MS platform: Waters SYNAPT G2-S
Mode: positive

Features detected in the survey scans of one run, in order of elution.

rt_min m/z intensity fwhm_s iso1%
5.20 130.931 1.7e2 6 -
5.20 125.026 1.2e2 7 -
5.21 161.095 2.0e2 5 -
5.21 157.972 1.9e2 10 -
5.24 206.136 1.4e2 9 -
5.25 789.079 2.4e2 8 -
5.25 98.959 9.0e1 8 -
5.27 341.083 1.5e2 6 -
5.28 403.530 9.2e1 3 -
5.29 126.020 2.8e2 4 -
5.29 177.125 2.4e2 2 -
5.29 511.733 1.8e2 5 -
5.30 225.155 2.6e2 2 -
5.30 84.995 1.5e2 7 -
5.30 157.130 1.4e2 23 -
5.31 418.570 2.7e2 4 -
5.33 547.006 2.4e2 6 -
5.33 278.903 1.5e2 6 -
5.33 261.131 9.9e1 5 -
5.34 338.961 2.4e2 3 -
5.34 113.949 1.2e2 4 -
5.34 200.967 8.2e1 5 -
5.35 239.144 2.2e2 5 -
5.35 507.990 2.0e2 4 -
5.35 195.111 1.1e2 8 -
5.35 130.931 1.0e2 5 -
5.35 111.090 3.2e2 4 -
5.35 815.506 1.7e2 4 -
5.36 261.120 3.2e2 6 -
5.36 820.012 3.1e2 2 -
5.36 225.158 1.6e2 4 -
5.37 101.007 1.6e2 6 -
5.37 210.105 1.2e2 10 -
5.37 132.101 9.6e1 7 -
5.39 187.122 1.6e2 3 -
5.39 782.499 1.4e2 7 -
5.40 819.033 5.1e1 6 -
5.40 820.517 2.0e2 4 -
5.40 786.077 1.9e2 13 -
5.41 341.087 3.1e2 4 -
5.41 778.088 2.0e2 10 80
5.41 808.051 1.2e2 8 -
5.44 69.032 2.3e2 4 -
5.44 768.598 1.8e2 7 -
5.46 511.735 1.2e2 4 -
5.47 836.124 2.7e2 5 41
5.49 139.120 2.1e2 12 -
5.49 820.996 1.7e2 7 -
5.49 136.929 1.4e2 4 -
5.49 437.549 1.4e2 10 -
5.49 84.995 1.8e2 3 -
5.49 252.166 8.3e1 6 -
5.50 149.020 3.0e2 8 -
5.50 157.972 2.7e2 4 -
5.50 198.157 2.3e2 9 -
5.50 193.128 1.6e2 17 -
5.50 227.080 1.5e2 12 -
5.51 790.090 1.9e2 4 -
5.51 419.571 1.6e2 4 -
5.51 133.084 1.1e2 5 -
5.53 261.123 3.2e2 13 -
5.53 157.971 1.6e2 13 -
5.54 210.107 2.0e2 6 -
5.56 239.145 1.8e2 11 -
5.56 437.542 1.5e2 14 -
5.57 768.114 3.3e2 10 -
5.57 338.960 1.2e2 5 -
5.58 334.217 1.8e2 8 -
5.58 192.157 1.2e2 7 -
5.59 99.978 2.3e2 19 -
5.60 334.214 1.7e2 15 -
5.60 129.100 1.6e2 7 -
5.60 607.492 1.2e2 8 -
5.61 429.034 1.6e2 12 -
5.65 158.009 2.6e2 6 -
5.65 546.341 1.4e2 6 -
5.67 831.506 2.9e2 9 -
5.67 125.024 2.5e2 13 -
5.67 837.131 6.5e1 9 -
5.68 559.654 3.3e2 4 74
5.68 150.109 2.9e2 9 -
5.68 554.665 2.9e2 4 -
5.68 157.040 2.8e2 5 -
5.68 154.120 2.7e2 6 -
5.68 341.085 1.7e2 7 -
5.68 842.005 1.1e2 11 -
5.69 198.970 1.0e2 9 -
5.71 838.989 2.6e2 10 -
5.71 155.116 6.7e1 7 -
5.72 187.139 1.9e2 12 -
5.73 446.245 1.7e2 5 -
5.73 101.007 1.7e2 11 -
5.74 420.078 2.9e2 4 -
5.74 128.953 1.8e2 6 -
5.74 679.147 1.6e2 4 -
5.76 150.111 2.4e2 7 -
5.76 171.143 1.7e2 7 -
5.76 225.157 1.5e2 4 -
5.76 83.998 1.5e2 25 -
5.77 159.055 1.7e2 10 -
